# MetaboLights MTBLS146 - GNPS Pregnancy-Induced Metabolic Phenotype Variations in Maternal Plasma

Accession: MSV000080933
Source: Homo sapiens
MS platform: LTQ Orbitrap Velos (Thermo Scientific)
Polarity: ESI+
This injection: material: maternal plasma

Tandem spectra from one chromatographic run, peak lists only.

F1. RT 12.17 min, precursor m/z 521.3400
strong (>30%): 502.605 503.434
weak (<5%): 504.233

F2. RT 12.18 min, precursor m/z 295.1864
strong (>30%): 183.064 232.885
medium (5-30%): 233.981 251.154 263.242 265.092 277.285
weak (<5%): 218.888 264.328 279.138

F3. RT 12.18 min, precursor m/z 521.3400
strong (>30%): 502.462 503.247
weak (<5%): 504.222

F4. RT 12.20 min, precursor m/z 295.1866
strong (>30%): 183.111 232.923
medium (5-30%): 234.044 251.128 259.152 263.273 265.118 277.230
weak (<5%): 238.244 245.309 264.310 280.218

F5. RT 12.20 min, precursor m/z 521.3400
strong (>30%): 502.655 503.442
weak (<5%): 185.191

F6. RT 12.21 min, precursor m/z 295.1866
strong (>30%): 183.045 232.908 277.252
medium (5-30%): 233.983 251.202 263.302 264.939
weak (<5%): 218.946 223.129 237.182 239.055 249.016 252.185 267.296 280.344

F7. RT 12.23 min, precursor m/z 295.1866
strong (>30%): 183.068 232.914
medium (5-30%): 233.921 251.139 263.301 265.030 277.333
weak (<5%): 218.923 264.311

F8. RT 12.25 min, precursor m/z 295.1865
strong (>30%): 183.075 232.889
medium (5-30%): 218.870 233.909 251.042 263.325 265.099 267.220 277.339
weak (<5%): 238.170 250.203 264.216 278.278 279.253

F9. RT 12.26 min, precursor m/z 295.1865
strong (>30%): 232.878
medium (5-30%): 183.046 219.120 250.881 263.127 265.169 267.279 277.291
weak (<5%): 233.923

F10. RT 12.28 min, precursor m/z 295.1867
strong (>30%): 232.866
medium (5-30%): 183.038 251.054 263.113 265.147 277.277
weak (<5%): 219.001 233.876 238.247 264.164 266.239 267.254

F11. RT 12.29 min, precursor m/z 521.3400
strong (>30%): 503.472
medium (5-30%): 185.191 504.234
weak (<5%): 258.219 461.359

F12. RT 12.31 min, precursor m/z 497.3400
strong (>30%): 478.470 479.171 479.835
